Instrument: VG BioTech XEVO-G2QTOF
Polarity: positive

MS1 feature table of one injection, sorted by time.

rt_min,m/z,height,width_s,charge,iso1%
3.26,145.049,2.9e2,14,-,-
3.26,264.120,2.5e2,9,-,-
3.26,660.181,2.1e2,13,-,-
3.26,484.198,1.8e2,7,-,-
3.26,251.164,1.6e2,6,-,-
3.26,387.136,1.1e2,9,-,-
3.28,757.197,2.3e2,5,-,-
3.28,330.814,2.1e2,10,-,-
3.28,668.227,1.9e2,10,-,-
3.28,153.090,1.7e2,8,-,-
3.28,500.202,1.3e2,7,-,-
3.29,273.181,5.0e2,7,-,-
3.29,207.104,3.4e2,6,-,-
3.29,147.114,2.7e2,7,-,-
3.29,85.028,2.0e2,6,-,-
3.29,705.165,1.6e2,10,-,-
3.29,501.142,1.3e2,11,-,-
3.33,345.138,2.4e2,8,-,-
3.33,723.230,1.5e2,10,-,-
3.34,167.107,4.8e2,5,-,-
3.34,179.106,4.7e2,11,-,-
3.34,527.196,3.2e2,7,-,-
3.34,131.085,2.0e2,10,-,-
3.34,723.206,1.9e2,7,-,-
3.34,625.164,1.8e2,9,-,-
3.34,149.060,1.7e2,6,-,-
3.34,343.168,1.6e2,6,-,-
3.34,373.138,1.2e2,10,-,-
3.36,197.079,3.0e2,5,-,-
3.36,579.200,1.3e2,6,-,-
3.37,191.142,5.3e2,14,-,-
3.37,709.192,3.7e2,16,-,-
3.37,153.127,2.9e2,10,-,-
3.37,171.103,2.5e2,6,-,-
3.37,365.131,2.5e2,5,-,-
3.37,181.121,2.3e2,7,-,-
3.37,137.059,1.9e2,27,-,-
3.37,229.144,1.7e2,10,-,-
3.37,868.321,1.3e2,4,-,-
3.37,661.188,1.3e2,10,-,-
3.39,157.049,4.4e2,4,-,-
3.39,468.215,4.0e2,10,-,-
3.39,705.172,1.2e2,9,-,-
3.41,227.164,3.9e2,14,-,-
3.41,707.188,3.2e2,14,1,55
3.41,341.144,1.8e2,9,-,-
3.41,270.005,1.4e2,5,-,-
3.41,127.074,1.3e2,7,-,-
3.41,515.128,1.2e2,6,-,-
3.43,506.202,5.1e2,6,-,-
3.43,369.120,4.9e2,7,-,-
3.43,468.202,2.1e2,8,-,-
3.43,181.124,1.8e2,10,-,-
3.46,137.096,5.0e2,11,-,-
3.46,830.290,4.9e2,8,-,-
3.46,427.163,3.7e2,7,-,-
3.46,165.091,3.6e2,10,-,-
3.46,389.159,3.2e2,10,-,-
3.46,605.261,1.4e2,9,-,-
3.46,151.108,1.3e2,9,-,-
3.46,109.101,1.3e2,10,-,-
3.49,119.088,4.1e2,7,-,-
3.49,421.145,3.8e2,8,-,-
3.49,151.074,3.5e2,13,-,-
3.49,325.070,2.9e2,4,-,-
3.49,131.084,2.4e2,8,-,-
3.49,145.101,2.3e2,12,-,-
3.50,611.176,2.4e2,10,-,-
3.50,145.049,2.1e2,10,-,-
3.52,371.157,3.1e2,9,-,-
3.52,499.150,2.9e2,9,-,-
3.52,221.117,1.8e2,11,-,-
3.54,622.261,3.3e2,9,-,-
3.54,293.101,2.9e2,6,-,-
3.54,465.164,2.7e2,7,-,-
3.54,604.249,2.4e2,7,-,-
3.54,451.127,1.3e2,9,-,-
3.54,723.243,1.2e2,6,-,-
3.56,173.132,4.7e2,19,-,-
3.56,330.135,4.6e2,11,-,-
3.56,627.155,3.1e2,5,-,-
3.56,636.225,2.6e2,7,-,-
3.56,193.123,1.6e2,17,-,-
3.56,710.214,1.6e2,11,-,-
3.59,369.125,5.1e2,7,-,-
3.59,158.961,4.2e2,18,-,-
3.59,183.106,1.5e2,6,-,-
3.59,154.988,1.4e2,9,-,-
3.59,373.126,1.2e2,14,-,-
3.60,551.756,4.7e2,4,-,-
3.60,782.233,3.1e2,2,-,-
3.60,387.206,2.8e2,2,-,-
3.60,549.251,2.5e2,13,-,-
3.60,219.101,2.2e2,8,-,-
3.60,407.144,1.8e2,8,-,-
3.60,167.070,1.5e2,16,-,-
3.60,465.176,1.5e2,6,-,-
3.60,217.161,1.4e2,18,-,-
3.60,476.196,1.3e2,8,-,-
3.60,503.181,1.2e2,7,-,-
3.62,725.245,3.3e2,3,-,-
3.62,285.627,2.9e2,4,-,-
3.62,368.509,2.7e2,4,-,-
3.62,526.190,1.3e2,3,-,-
3.63,133.100,3.7e2,18,-,-
3.63,110.019,2.7e2,21,-,-
3.64,129.126,1.6e2,4,-,-
3.65,622.273,4.8e2,11,1,53
3.65,649.223,4.0e2,4,-,-
3.65,669.227,3.2e2,3,-,-
3.65,168.067,3.0e2,4,-,-
3.65,105.069,1.6e2,5,-,-
3.65,626.302,1.4e2,10,-,-
3.65,128.951,1.4e2,10,-,-
3.66,588.265,4.1e2,12,-,-
3.66,201.153,2.4e2,4,-,-
3.66,678.246,2.2e2,6,-,-
3.66,706.266,2.0e2,6,-,-
3.66,594.278,1.5e2,13,-,-
3.66,186.958,1.4e2,6,-,-
3.66,243.159,1.4e2,3,-,-
3.67,183.138,4.1e2,6,-,-
3.67,625.281,4.0e2,7,-,-
3.67,694.227,2.6e2,7,-,-
3.67,434.206,2.0e2,7,-,-
3.67,123.118,1.8e2,12,-,-
3.69,178.052,2.8e2,6,-,-
3.69,409.139,2.3e2,8,-,-
3.69,688.278,2.2e2,5,-,-
3.69,163.113,2.0e2,5,-,-
3.69,151.075,1.6e2,9,-,-
3.69,534.203,1.6e2,5,-,-
3.72,652.245,2.5e2,7,-,-
3.72,515.226,2.3e2,5,-,-
3.72,576.257,2.2e2,15,-,-
3.72,505.190,2.1e2,7,-,-
3.72,855.305,2.0e2,6,-,-
3.72,549.167,1.7e2,10,-,-
3.72,509.186,1.6e2,19,-,-
3.72,147.931,1.2e2,11,-,-
3.73,213.077,5.5e2,5,-,-
3.73,387.203,5.1e2,9,-,-
3.73,223.132,4.0e2,10,-,-
3.73,561.199,3.7e2,8,-,-
3.73,149.097,2.6e2,6,-,-
3.73,135.119,2.3e2,14,-,-
3.73,195.101,1.3e2,14,-,-
3.75,668.241,5.3e2,5,-,-
3.75,852.286,3.9e2,4,-,-
3.75,618.240,3.5e2,8,-,-
3.75,227.164,3.3e2,7,-,-
3.75,549.256,3.1e2,11,-,-
3.75,209.115,2.9e2,21,-,-
3.75,667.239,2.0e2,18,-,-
3.75,707.258,1.8e2,8,-,-
3.75,623.261,1.7e2,12,-,-
3.77,97.028,5.0e2,5,-,-
3.77,706.243,2.8e2,6,-,-
3.77,855.292,2.1e2,12,-,-
3.77,853.309,1.2e2,8,-,-
3.77,518.150,1.1e2,8,-,-
3.78,115.039,4.5e2,7,-,-
3.78,197.080,3.9e2,4,-,-
3.78,107.085,3.1e2,9,-,-
3.78,167.105,2.5e2,9,-,-
3.78,842.280,2.0e2,11,-,-
3.78,427.162,1.9e2,10,-,-
3.78,595.207,1.1e2,8,-,-
3.80,517.133,5.0e2,6,-,-
3.80,576.277,4.1e2,6,-,-
3.80,738.322,2.4e2,10,-,-
3.80,594.287,1.3e2,9,-,-
3.80,581.205,1.1e2,9,-,-
3.82,638.232,2.0e2,7,-,-
3.89,141.959,1.3e2,9,-,-
3.91,153.091,1.6e2,19,-,-
3.91,139.110,1.4e2,20,-,-
3.94,594.276,4.1e2,14,1,40
3.98,1182.473,4.2e2,13,-,-
3.98,583.320,3.7e2,8,-,-
3.98,173.129,3.6e2,14,-,-
3.98,680.214,2.9e2,11,-,-
3.98,682.215,2.9e2,15,-,-
3.98,413.180,2.6e2,22,-,-
3.98,1122.416,2.2e2,9,-,-
3.98,343.083,1.9e2,7,-,-
3.98,623.271,1.4e2,15,-,-
4.00,680.193,5.2e2,9,-,-
4.00,149.096,2.4e2,9,-,-
4.02,151.111,3.6e2,7,-,-
4.02,555.240,2.1e2,14,-,-
4.02,498.265,1.6e2,15,-,-
4.04,684.252,2.9e2,9,-,-
4.04,837.274,2.8e2,7,-,-
4.04,111.019,2.6e2,23,-,-
4.04,233.151,1.9e2,16,-,-
4.06,175.146,5.4e2,10,-,-
4.06,227.165,5.0e2,14,-,-
4.06,121.101,2.2e2,18,-,-
4.06,221.155,2.1e2,13,-,-
4.10,173.133,5.5e2,9,-,-
4.10,821.289,4.5e2,13,-,-
4.10,135.116,3.4e2,13,-,-
4.10,112.018,1.2e2,9,-,-
4.12,149.131,4.7e2,8,-,-
4.15,448.091,1.5e2,10,-,-
4.16,330.134,3.2e2,9,-,-
4.16,647.280,1.5e2,8,-,-
4.16,182.983,1.5e2,7,-,-
4.16,541.207,1.1e2,9,-,-
4.18,613.189,3.4e2,6,-,-
4.18,662.260,3.4e2,9,-,-
4.18,249.153,1.2e2,10,-,-
4.20,177.053,5.2e2,9,-,-
4.20,221.152,2.8e2,11,-,-
4.20,197.119,2.0e2,14,-,-
4.20,173.094,1.2e2,9,-,-
4.20,145.051,1.2e2,18,-,-
4.24,650.216,3.2e2,8,-,-
4.24,235.168,2.8e2,20,-,-
4.24,602.242,1.8e2,7,-,-
4.24,399.197,1.8e2,8,-,-
4.24,613.211,1.7e2,9,-,-
4.24,545.262,1.2e2,9,-,-
4.26,665.224,3.5e2,11,-,-
4.26,545.189,2.9e2,8,-,-
4.26,153.128,1.4e2,13,-,-
4.26,696.279,1.2e2,17,-,-
4.28,604.252,5.6e2,7,-,-
4.28,207.066,4.8e2,15,-,-
4.28,705.269,2.7e2,9,-,-
4.28,672.281,2.6e2,10,-,-
4.28,673.254,2.4e2,9,-,-
4.28,181.085,1.9e2,9,-,-
4.28,163.110,1.6e2,9,-,-
4.28,127.037,1.6e2,14,-,-
4.28,123.082,1.2e2,15,-,-
4.30,529.213,5.4e2,6,-,-
4.30,637.239,4.2e2,10,-,-
4.30,724.283,4.1e2,5,-,-
4.30,515.235,3.5e2,8,-,-
4.30,205.125,2.6e2,12,-,-
4.30,723.304,2.1e2,16,-,-
4.30,179.142,1.9e2,6,-,-
4.30,777.291,1.2e2,11,-,-
4.32,265.106,3.4e2,6,-,-
4.32,413.173,2.3e2,10,-,-
4.32,189.127,2.2e2,16,-,-
4.32,251.158,1.8e2,11,-,-
4.32,557.211,1.7e2,14,-,-
4.32,233.153,1.6e2,23,-,-
4.36,254.152,4.0e2,8,-,-
4.36,621.252,2.6e2,17,-,-
4.36,417.268,2.1e2,5,-,-
4.36,186.955,2.0e2,18,-,-
4.36,688.275,1.7e2,8,-,-
4.37,705.243,4.5e2,7,-,-
4.37,563.202,3.3e2,9,-,-
4.37,496.289,3.3e2,6,-,-
4.39,705.225,3.6e2,10,-,-
4.39,579.380,3.3e2,8,1,34
4.39,724.237,2.8e2,4,-,-
4.39,319.118,1.9e2,6,-,-
4.39,369.128,1.3e2,10,-,-
4.41,852.289,3.5e2,8,-,-
4.41,706.242,3.4e2,11,-,-
4.41,207.062,3.0e2,10,-,-
4.41,608.275,2.2e2,14,-,-
4.41,580.402,2.1e2,7,-,-
4.41,548.210,1.8e2,10,-,-
4.42,158.961,4.8e2,19,-,-
4.42,111.020,3.2e2,39,-,-
4.42,639.200,1.9e2,12,-,-
4.42,779.268,1.9e2,5,-,-
4.44,1356.468,2.4e2,14,-,-
4.44,151.114,2.2e2,14,-,-
4.45,690.265,2.8e2,13,-,-
4.45,181.122,2.3e2,19,-,-
4.45,182.983,1.9e2,8,-,-
4.45,253.144,1.2e2,23,-,-
4.49,110.020,2.4e2,17,-,-
4.49,577.279,1.6e2,27,-,-
4.49,415.194,1.3e2,11,-,-
4.52,163.150,5.6e2,9,-,-
4.52,677.258,4.1e2,11,-,-
4.52,677.231,3.5e2,13,-,-
4.52,147.116,3.1e2,12,-,-
4.52,121.101,2.9e2,12,-,-
4.52,107.086,2.1e2,10,-,-
4.54,135.117,2.3e2,11,-,-
4.54,782.258,1.9e2,8,-,-
4.56,207.065,2.4e2,15,-,-
4.56,163.146,1.9e2,22,-,-
4.56,607.249,1.8e2,8,-,-
4.56,812.280,1.7e2,8,-,-
4.58,665.394,2.7e2,8,-,-
4.58,613.223,1.5e2,18,-,-
4.62,563.192,3.3e2,5,-,-
4.62,251.135,3.1e2,7,-,-
4.62,620.261,2.9e2,8,-,-
4.62,171.995,2.1e2,11,-,-
4.62,527.174,1.8e2,6,-,-
4.62,314.142,1.8e2,14,-,-
4.62,576.310,1.3e2,13,-,-
4.64,465.182,4.3e2,7,-,-
4.64,636.232,3.7e2,9,-,-
4.64,780.255,2.9e2,18,-,-
4.64,590.286,2.5e2,10,-,-
4.64,127.041,2.1e2,14,-,-
4.64,177.052,2.1e2,16,-,-
4.64,237.185,1.7e2,18,-,-
4.64,592.285,1.4e2,7,-,-
4.68,649.287,2.8e2,9,-,-
4.68,665.225,2.7e2,17,-,-
4.70,692.238,4.3e2,17,-,-
4.70,359.283,3.0e2,13,-,-
4.70,195.136,2.8e2,9,-,-
4.70,201.165,2.4e2,23,-,-
4.70,163.112,2.2e2,11,-,-
4.70,650.304,1.7e2,10,-,-
4.74,630.283,5.5e2,7,-,-
4.74,628.262,2.2e2,11,-,-
4.74,217.156,1.7e2,12,-,-
4.74,507.189,1.3e2,9,-,-
4.77,805.309,4.0e2,13,-,-
4.77,251.141,3.4e2,30,-,-
4.77,707.233,3.2e2,8,-,-
4.77,1291.379,2.2e2,8,-,-
4.77,635.257,1.7e2,14,-,-
4.79,1064.455,3.9e2,11,-,-
4.79,665.255,3.0e2,16,-,-
4.79,705.256,2.5e2,10,-,-
4.81,763.270,4.3e2,5,-,-
4.81,805.336,2.4e2,6,-,-
4.84,787.328,5.1e2,16,-,-
4.84,510.181,4.9e2,11,-,-
4.88,780.285,4.9e2,12,-,-
4.88,122.027,2.1e2,12,-,-
4.88,1267.443,1.9e2,8,-,-
4.90,1107.418,4.6e2,7,-,-
4.90,521.333,4.2e2,5,-,-
4.90,377.290,2.8e2,12,-,-
4.90,251.134,1.4e2,19,-,-
4.92,539.341,4.7e2,8,-,-
4.92,305.248,3.6e2,8,-,-
4.92,173.131,3.3e2,8,-,-
4.92,157.122,2.9e2,7,-,-
4.92,207.142,2.5e2,13,-,-
4.92,592.291,1.2e2,16,-,-
4.95,231.048,1.6e2,13,-,-
4.95,634.278,1.2e2,19,-,-
4.97,177.054,3.3e2,11,-,-
4.97,233.188,2.6e2,11,-,-
4.97,164.038,1.6e2,16,-,-
4.97,155.107,1.2e2,12,-,-
5.01,307.258,3.9e2,20,-,-
5.01,211.169,3.7e2,11,-,-
5.01,163.037,2.9e2,32,-,-
5.01,235.170,2.0e2,24,-,-
5.01,123.115,1.7e2,23,-,-
5.01,135.119,1.5e2,15,-,-
5.01,165.125,1.2e2,11,-,-
5.04,357.264,4.7e2,12,-,-
5.04,147.117,2.7e2,27,-,-
5.04,628.265,2.4e2,11,-,-
5.04,159.116,2.4e2,9,-,-
5.04,215.178,2.3e2,17,-,-
5.04,231.174,2.1e2,8,-,-
5.04,303.234,2.0e2,11,-,-
5.04,217.160,2.0e2,16,-,-
5.04,195.139,1.5e2,8,-,-
5.06,620.283,3.7e2,5,-,-
5.06,175.146,3.6e2,8,-,-
5.06,325.275,3.4e2,11,-,-
5.06,357.258,2.9e2,12,-,-
5.06,720.250,1.2e2,8,-,-
5.08,468.254,4.9e2,8,-,-
5.08,650.296,4.2e2,12,-,-
5.08,192.143,3.6e2,8,-,-
5.08,539.208,2.8e2,7,-,-
5.08,633.277,2.5e2,7,-,-
5.12,449.105,4.3e2,15,-,-
5.12,469.237,2.5e2,13,-,-
5.12,311.238,1.9e2,10,-,-
5.12,139.112,1.3e2,8,-,-
5.15,343.286,3.6e2,11,-,-
5.15,463.177,2.1e2,10,-,-
5.15,537.316,1.9e2,8,-,-
5.15,555.320,1.6e2,13,-,-
5.15,614.258,1.4e2,26,-,-
5.15,579.203,1.1e2,12,-,-
5.17,125.097,1.6e2,10,-,-
5.19,618.272,3.8e2,20,-,-
5.21,323.258,4.1e2,6,-,-
5.21,706.216,4.1e2,13,-,-
5.21,528.190,1.8e2,8,-,-
5.21,614.270,1.7e2,14,-,-
5.21,163.110,1.3e2,12,-,-
5.21,217.157,1.2e2,11,-,-
5.26,475.178,5.1e2,6,-,-
